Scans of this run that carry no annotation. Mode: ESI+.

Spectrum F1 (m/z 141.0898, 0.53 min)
(97.063 100), (95.047 20), (141.091 19), (124.037 18), (108.020 13), (98.065 9), (81.069 8), (123.015 8), (107.952 8), (123.045 5), (113.044 5), (117.945 5), (123.081 5)

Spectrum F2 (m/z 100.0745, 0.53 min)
(100.075 100), (97.016 6)

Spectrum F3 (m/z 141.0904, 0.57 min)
(97.064 100), (141.093 64), (127.033 16), (113.061 13), (112.037 12), (124.038 11), (123.077 9), (97.102 7), (106.029 7), (125.060 7), (126.044 7), (131.060 5), (131.108 5)

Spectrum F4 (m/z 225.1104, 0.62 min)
(225.110 100), (207.142 17), (207.088 14), (147.089 11), (190.975 11), (163.100 10), (223.018 10), (133.057 9), (182.045 9), (137.041 9), (146.960 9), (161.093 9), (190.961 9), (84.080 8), (108.038 8), (202.053 8), (206.097 8), (85.013 8), (85.066 8), (107.088 8), (155.035 8), (191.071 8), (109.065 8), (179.084 8), (192.965 8), (206.051 8), (134.058 7), (181.021 7), (210.992 7), (89.059 7), (162.060 6), (165.057 6), (175.828 6), (153.977 6), (157.974 6), (206.077 6)

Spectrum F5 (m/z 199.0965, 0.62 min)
(199.094 100), (95.046 17), (153.093 16), (154.088 14), (181.082 12), (181.052 12), (158.060 9), (170.046 9), (101.082 9), (153.052 9), (166.036 9), (127.035 8), (139.006 8), (141.053 8), (158.003 7), (99.045 7), (137.053 7), (121.062 6), (123.078 6), (156.095 6), (164.062 6), (183.061 6), (139.075 6), (126.094 5)

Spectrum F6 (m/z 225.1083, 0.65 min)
(225.108 100), (132.078 21), (167.071 14), (195.979 11), (206.084 11), (207.102 11), (216.019 11), (189.047 10), (188.088 10), (179.035 10), (151.110 9), (167.032 9), (140.031 9), (149.053 9), (171.052 9), (154.936 8), (166.075 8), (215.058 8), (168.955 8), (177.010 8), (207.084 8), (211.102 7), (111.048 7), (162.093 7), (164.071 7), (123.082 6), (172.992 6), (178.086 6), (209.155 6), (163.107 5), (196.115 5)

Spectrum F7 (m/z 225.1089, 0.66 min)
(225.109 100), (206.075 16), (151.068 10), (138.050 9), (197.099 7), (114.954 6), (153.054 6), (181.143 6), (109.064 6), (123.051 6), (180.110 6), (181.071 6), (209.165 6), (132.043 5), (133.052 5), (138.936 5), (168.073 5), (200.088 5), (167.104 5), (122.102 5), (143.049 5), (167.067 5), (209.043 5), (118.032 5), (134.051 5), (145.030 5), (137.056 5), (178.059 5), (205.034 5), (99.042 4), (149.089 4), (150.022 4), (208.100 4), (118.068 4), (173.033 4), (180.067 4)

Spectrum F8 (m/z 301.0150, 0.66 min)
(221.060 100), (186.090 54), (185.081 21), (223.058 17), (301.019 17), (204.035 12), (222.057 9), (299.144 8), (142.075 5), (250.086 5), (219.048 4), (79.033 4), (132.068 4), (91.039 4), (108.070 4), (146.080 4), (127.001 4), (168.074 4), (185.128 3), (216.100 3), (127.060 3), (299.075 3), (177.089 3), (151.038 3), (159.085 3), (253.074 3), (167.079 3), (284.124 3), (207.135 3), (220.056 3), (82.074 3), (195.059 3), (200.068 3), (248.032 3), (299.182 3), (187.003 3)

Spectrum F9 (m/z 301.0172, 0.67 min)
(221.059 100), (186.089 56), (223.057 33), (185.083 31), (301.016 19), (222.061 15), (151.039 11), (187.093 9), (159.078 9), (299.143 8), (108.069 7), (169.065 7), (269.037 7), (219.042 6), (299.108 6), (234.285 5), (254.089 5), (175.031 5), (203.092 5), (213.150 5), (256.982 5), (99.043 5), (251.090 5), (197.065 5), (256.098 5), (91.057 4), (191.070 4), (241.029 4), (242.075 4), (283.157 4), (152.065 4), (200.093 4), (210.160 4), (139.061 4), (184.067 4), (185.889 4)

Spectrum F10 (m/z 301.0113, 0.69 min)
(221.059 100), (186.088 32), (223.054 22), (185.077 18), (301.014 16), (204.030 13), (222.052 10), (187.097 8), (141.057 8), (219.048 7), (164.072 6), (225.087 6), (228.052 6), (123.113 6), (149.026 5), (207.098 5), (299.156 5), (169.064 5), (181.055 5), (225.055 5), (157.046 5), (181.085 4), (205.031 4), (108.068 4), (127.073 4), (147.114 4), (211.100 4), (271.073 4), (281.087 4), (84.079 4), (99.114 4), (129.057 4), (144.992 4), (179.029 4), (209.077 4), (141.018 4)

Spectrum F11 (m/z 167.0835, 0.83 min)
(167.082 100), (153.032 24), (84.963 13), (140.055 11), (127.052 9), (120.042 9), (137.056 9), (156.097 8), (123.037 8), (83.047 8), (151.077 7), (155.040 7), (118.048 7), (124.080 7), (146.056 7), (139.076 6), (95.086 6), (97.029 6), (109.057 6), (148.068 5), (84.996 5), (125.984 5), (107.088 5), (116.002 5)

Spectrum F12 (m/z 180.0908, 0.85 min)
(171.086 100), (180.091 33), (136.074 11), (143.102 9), (125.093 7), (142.066 7), (100.032 6), (144.062 6), (162.078 6), (109.039 6), (118.042 6), (152.058 6), (104.908 5), (145.017 5), (158.064 5), (123.114 5), (81.069 5), (123.044 5), (121.011 5), (139.963 5), (168.055 5), (139.073 4), (151.119 4), (112.012 4), (170.969 4), (177.047 4)

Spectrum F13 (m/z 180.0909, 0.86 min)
(180.092 100), (171.086 85), (107.085 12), (135.056 12), (170.939 9), (143.112 8), (144.162 8), (127.051 8), (118.049 7), (84.963 7), (159.083 7), (176.060 6), (163.032 6), (163.082 6), (172.083 6), (143.089 6), (153.023 6), (153.056 6), (91.058 5), (82.026 5), (127.034 5), (153.038 5), (157.015 4), (139.038 4), (121.105 4), (159.034 4)

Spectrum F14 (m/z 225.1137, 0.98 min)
(126.044 100), (173.135 97), (193.118 92), (136.078 90), (174.072 79), (137.038 77), (191.072 77), (196.056 77), (198.027 77), (113.051 74), (191.152 74), (209.117 74), (137.092 72), (143.054 72), (167.087 72), (203.065 72), (112.077 69), (163.092 67), (190.958 64), (206.026 64), (166.083 62), (200.993 62), (178.091 56), (178.013 54), (213.073 54), (111.080 51), (139.075 51), (164.102 49), (139.041 46), (175.033 46), (180.093 46), (119.047 41), (181.051 41)

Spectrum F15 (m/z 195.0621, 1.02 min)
(195.065 100), (135.081 14), (186.093 11), (130.054 10), (140.014 8), (151.075 8), (177.041 7), (184.032 6), (193.163 6), (127.038 6), (191.056 5), (155.003 5)

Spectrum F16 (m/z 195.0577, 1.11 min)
(131.965 100), (155.076 68), (98.040 66), (125.096 66), (140.056 59), (139.037 48), (136.932 45), (154.969 45), (131.086 43), (99.082 41), (123.075 41), (133.026 41), (154.943 39), (190.967 39), (177.009 36)

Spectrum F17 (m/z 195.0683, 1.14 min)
(135.081 100), (172.982 87), (89.061 78), (145.056 73), (125.016 69), (150.051 62), (133.085 60), (89.050 58), (172.061 56), (173.077 56), (177.092 56), (131.087 49), (179.076 42), (125.095 40), (191.025 38), (135.036 36)

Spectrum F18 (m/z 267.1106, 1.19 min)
(169.097 100), (223.061 97), (204.017 81), (230.039 81), (209.109 70), (193.049 65), (235.017 62), (156.993 59), (178.932 59), (195.075 59), (249.086 59), (137.058 57), (179.069 57), (191.005 57), (174.972 54), (263.057 54), (210.083 51), (265.151 51), (199.019 49), (124.073 46), (183.100 46), (192.092 46), (195.116 43)

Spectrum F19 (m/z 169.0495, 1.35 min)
(169.051 100), (141.052 36), (151.076 18), (109.027 12), (109.062 11), (126.026 10), (111.042 9), (153.092 9), (105.083 7), (110.032 6), (148.021 6), (111.015 6), (141.090 6), (142.058 5), (81.037 5), (151.037 5), (101.026 5), (157.038 5), (128.999 4), (159.046 4), (143.105 4), (123.071 4), (111.967 3)

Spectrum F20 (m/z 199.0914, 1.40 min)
(199.094 100), (183.100 30), (181.084 25), (99.042 21), (176.055 16), (125.010 11), (152.075 11), (182.085 10), (120.021 9), (180.074 9), (164.017 8), (175.967 8), (121.063 8), (138.020 8), (107.085 8), (145.014 8), (166.046 7), (176.016 7), (127.009 6), (178.073 6), (155.103 6), (168.817 6), (177.007 6), (116.977 5), (140.068 5), (123.045 5)

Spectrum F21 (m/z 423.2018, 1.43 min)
(223.092 100), (225.111 33), (291.085 21), (139.038 10), (123.038 5), (147.046 4), (224.102 4), (207.069 4), (226.108 4), (192.888 4), (221.082 4), (184.068 3), (181.045 3), (253.115 3), (205.043 3), (207.097 2), (229.060 2), (293.107 2), (214.053 2), (229.105 2), (325.659 2), (340.149 2), (350.172 2), (226.077 2), (262.096 2), (292.091 2), (349.157 2), (179.070 2), (263.011 2), (206.075 2), (227.125 2), (221.215 2), (227.868 2), (165.050 2), (225.075 2), (405.118 2)

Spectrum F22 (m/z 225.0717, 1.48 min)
(225.074 100), (141.058 35), (165.096 27), (199.009 26), (102.950 25), (201.001 24), (197.113 23), (181.013 21), (189.121 21), (223.089 20), (93.069 19), (126.058 18), (167.108 18), (151.079 18), (127.037 17), (208.140 17), (158.995 16), (149.097 14), (155.974 14), (179.046 14), (128.952 14), (167.139 14), (192.039 14), (206.078 14), (99.044 13), (112.954 13)

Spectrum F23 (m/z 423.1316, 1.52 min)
(223.094 100), (291.086 46), (139.038 28), (225.114 20), (224.095 12), (161.056 10), (225.077 9), (226.114 8), (393.046 7), (123.043 6), (188.052 6), (257.110 6), (163.047 6), (235.089 6), (239.060 6), (219.069 6), (207.061 5), (291.017 5), (192.071 5), (277.096 5), (292.094 5), (179.058 5), (144.057 5), (120.048 4), (221.080 4), (288.926 4), (335.081 4), (135.043 4), (140.080 4), (152.017 4), (407.089 4), (165.042 4), (226.051 4), (265.159 4), (327.073 4), (225.049 3)

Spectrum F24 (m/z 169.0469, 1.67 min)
(169.050 100), (141.054 64), (126.034 15), (111.008 8), (109.030 8), (125.063 7), (109.063 6), (141.086 5), (127.035 3), (142.054 3), (143.109 3), (111.034 2), (125.095 2), (158.050 2), (156.052 2), (140.111 2), (95.081 2), (129.053 2), (98.977 2), (154.025 2), (93.036 2), (110.035 2), (81.070 2), (92.989 2), (135.086 2), (95.049 1), (160.972 1), (151.041 1), (153.095 1), (110.019 1), (137.015 1), (81.034 1), (125.120 1), (133.068 1)

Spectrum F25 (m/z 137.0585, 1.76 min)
(137.058 100), (122.034 7), (109.114 5)

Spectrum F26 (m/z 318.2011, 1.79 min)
(318.202 100), (300.197 27), (243.102 26), (253.082 22), (164.044 22), (249.118 22), (165.088 21), (207.077 20), (102.087 19), (265.156 18), (261.140 17), (264.117 17), (267.158 17), (100.048 17), (143.082 17), (210.091 16), (149.075 15), (209.082 15), (141.048 15), (217.147 15), (169.081 14), (115.038 14), (200.110 14), (266.116 14), (149.108 13), (178.887 13), (253.034 13), (132.058 12), (172.087 12), (231.090 12), (277.109 12), (281.104 12), (316.124 12), (107.085 12), (113.066 12), (203.140 12)

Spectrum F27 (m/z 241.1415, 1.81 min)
(241.142 100), (200.072 11), (181.084 11), (164.079 10), (222.082 10), (223.096 10), (153.028 10), (156.094 10), (127.075 9), (174.033 9), (225.148 9), (225.106 8), (184.035 8), (121.063 8), (177.095 7), (181.057 7), (137.061 7), (178.070 7), (197.012 7), (223.137 7), (89.059 6), (109.100 6), (165.126 6), (202.032 6), (143.112 6), (198.949 6), (197.077 6)

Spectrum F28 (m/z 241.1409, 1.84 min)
(241.143 100), (224.027 14), (210.093 10), (219.046 10), (169.092 9), (217.047 9), (165.128 9), (105.068 8), (207.100 8), (107.049 8), (220.074 8), (172.056 8), (135.082 7), (164.079 7), (181.010 7), (195.111 7), (181.091 7), (134.998 6), (122.067 6), (211.126 6), (114.124 6), (222.119 6), (177.126 5), (193.087 5), (141.052 5), (183.099 5), (224.136 5)

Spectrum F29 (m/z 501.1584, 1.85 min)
(501.161 100), (283.151 32), (303.121 15), (137.056 13), (285.174 9), (309.098 9), (494.711 8), (498.769 8), (238.118 8), (432.109 8), (138.067 7), (245.082 7), (239.097 7), (184.071 7), (311.040 7), (162.095 7), (202.014 7), (481.146 7), (185.088 6), (273.105 6), (363.092 6), (191.056 6), (243.132 6), (312.269 6), (155.036 6), (165.004 6), (172.125 6), (223.052 5), (282.142 5), (143.106 5), (304.128 5), (300.042 5), (344.155 5), (344.204 5), (197.108 5), (223.133 5)

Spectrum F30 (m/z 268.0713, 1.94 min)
(216.023 100), (209.116 95), (268.070 88), (198.107 83), (239.082 83), (81.077 78), (214.084 76), (155.057 71), (143.104 68), (227.099 68), (130.079 63), (115.026 59), (197.078 59), (249.035 59), (98.970 56), (146.998 56), (181.048 56), (237.072 56), (80.041 54), (147.070 54), (167.112 54), (171.101 54), (184.111 54), (195.108 54), (239.155 54), (232.064 51), (224.114 49), (251.124 49), (157.100 46), (199.979 46), (103.075 44), (124.088 44), (116.983 41), (181.087 41), (239.128 41), (139.113 39)

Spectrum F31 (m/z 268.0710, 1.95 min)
(209.112 100), (251.131 100), (149.095 80), (259.059 67), (253.161 65), (154.058 61), (156.027 57), (208.055 54), (219.041 52), (103.078 50), (153.052 50), (85.062 48), (125.095 48), (140.067 48), (184.128 48), (87.045 44), (127.071 44), (189.087 44), (187.033 41), (191.106 41), (165.091 39), (177.104 39), (191.011 39), (205.047 37), (213.124 35), (227.048 35), (195.028 33), (138.031 31), (261.064 31), (181.091 30), (207.014 30)

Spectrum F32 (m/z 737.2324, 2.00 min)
(498.150 100), (517.122 23), (185.079 21), (153.057 11), (219.016 8), (499.157 8), (397.144 7), (501.156 7), (406.115 7), (518.117 6), (351.102 6), (259.067 5), (133.051 5), (453.130 5), (502.157 5), (360.156 4), (197.079 4), (365.112 4), (220.072 4), (500.146 4), (260.179 4), (341.041 3), (153.086 3), (155.036 3), (258.216 3), (227.093 3), (161.013 3), (207.043 3), (262.165 3), (287.032 3), (185.056 3), (317.089 3), (553.643 3), (175.017 3), (198.155 3), (276.107 3)

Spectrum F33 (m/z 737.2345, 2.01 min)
(498.150 100), (498.652 48), (259.067 22), (499.150 21), (517.119 18), (185.079 15), (501.159 7), (351.105 6), (186.084 6), (268.060 5), (167.072 5), (535.143 5), (499.650 5), (153.057 4), (317.124 4), (353.162 4), (498.705 4), (248.049 4), (263.109 4), (535.113 4), (170.063 3), (337.061 3), (403.088 3), (519.125 3), (232.060 3), (340.085 3), (703.664 3), (203.062 3), (219.021 3), (607.048 3), (209.081 3), (279.979 3), (500.682 3), (401.074 2), (436.147 2), (735.287 2)

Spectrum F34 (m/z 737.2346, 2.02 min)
(498.148 100), (185.081 23), (517.119 16), (499.151 12), (351.099 10), (259.062 8), (501.155 8), (499.664 8), (502.155 6), (340.092 6), (260.146 6), (186.089 5), (197.082 4), (209.078 4), (737.230 4), (249.051 4), (301.061 4), (451.090 4), (500.151 3), (465.110 3), (735.201 3), (181.049 3), (192.017 3), (304.079 3), (453.139 3), (262.116 3), (381.062 3), (355.076 3), (524.125 3), (155.037 3), (280.258 3), (316.061 3), (330.086 3), (332.067 3), (185.012 3), (315.087 3)

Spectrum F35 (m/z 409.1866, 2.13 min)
(409.185 100), (391.188 15), (278.158 13), (209.076 10), (407.186 8), (315.071 7), (261.060 6), (223.095 5), (225.123 5), (260.154 5), (162.078 4), (183.099 4), (391.082 4), (393.196 4), (347.168 3), (184.073 3), (207.064 3), (243.056 3), (171.030 3), (320.160 3), (305.117 3), (193.136 3), (247.063 3), (395.474 3), (137.015 3), (235.100 3), (265.138 3), (217.076 3), (278.198 3), (316.849 3), (117.067 2), (126.107 2), (151.036 2), (237.030 2), (350.062 2), (365.149 2)

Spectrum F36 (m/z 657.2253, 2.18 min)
(271.032 100), (156.012 33), (272.031 10), (157.016 6), (409.188 5), (325.157 5), (397.173 5), (410.186 4), (657.229 4), (207.137 4), (272.063 4), (517.823 4), (602.518 4), (172.096 4), (412.203 4), (362.165 3), (571.243 3), (151.134 3), (155.097 3), (273.025 3), (281.102 3), (477.180 3), (153.087 3), (177.105 3), (509.587 3), (323.141 3), (357.187 3), (193.122 3), (221.131 3), (269.140 3), (293.011 3), (315.180 3), (385.193 3), (525.814 3), (275.095 3), (385.237 3)

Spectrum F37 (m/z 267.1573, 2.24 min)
(267.158 100), (249.111 13), (251.123 12), (133.067 10), (193.086 9), (141.092 8), (233.122 7), (214.085 7), (180.067 6), (163.051 6), (159.081 6), (155.138 6), (187.019 6), (221.083 6), (265.099 5), (151.042 5), (151.078 5), (220.098 5), (145.098 5), (161.096 5), (203.101 5), (135.108 5), (143.109 5), (159.059 5), (168.105 5), (205.092 5), (227.061 5), (254.079 5), (142.033 4), (199.069 4), (209.120 4), (245.086 4), (250.105 4), (121.071 4), (170.086 4), (181.085 4)

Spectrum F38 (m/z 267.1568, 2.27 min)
(267.154 100), (249.113 23), (195.049 13), (141.090 10), (171.114 10), (207.140 10), (221.120 10), (161.061 9), (143.079 8), (191.105 8), (181.093 7), (217.089 7), (250.112 7), (210.111 7), (95.085 6), (208.060 6), (215.063 6), (219.049 6), (238.141 6), (159.071 6), (175.104 6), (161.143 5), (185.122 5), (111.083 5), (207.106 5), (237.138 5), (163.073 5), (177.059 5), (197.088 5), (101.057 5), (164.117 5), (203.070 5), (231.101 5), (233.114 5), (233.141 5), (99.042 4)

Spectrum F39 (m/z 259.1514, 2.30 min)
(167.107 100), (223.129 100), (205.121 69), (200.100 60), (243.133 60), (99.041 59), (110.973 57), (103.049 52), (196.056 50), (203.072 47), (159.114 45), (113.095 43), (211.131 43), (99.081 41), (146.046 41), (195.100 41), (180.104 38), (107.080 36), (151.106 36), (202.012 36), (242.172 36), (189.001 34), (199.096 34), (242.149 34), (101.031 33), (135.048 33), (172.129 33), (207.015 33), (126.126 31), (224.138 31), (167.070 29), (207.097 29), (241.134 29), (109.062 28)

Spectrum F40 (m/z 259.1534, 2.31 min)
(97.066 100), (137.096 80), (216.160 72), (161.099 65), (206.125 65), (146.043 60), (223.070 51), (242.134 51), (122.062 48), (119.082 46), (131.085 45), (234.950 45), (224.143 37), (104.070 35), (139.082 34), (111.063 32), (141.089 32), (145.101 32), (176.061 32), (235.050 32), (252.045 32), (159.102 31), (204.062 31), (212.138 31), (239.165 31), (131.009 29), (181.121 29), (207.140 29), (134.069 28), (123.079 26), (127.099 26), (195.127 26)
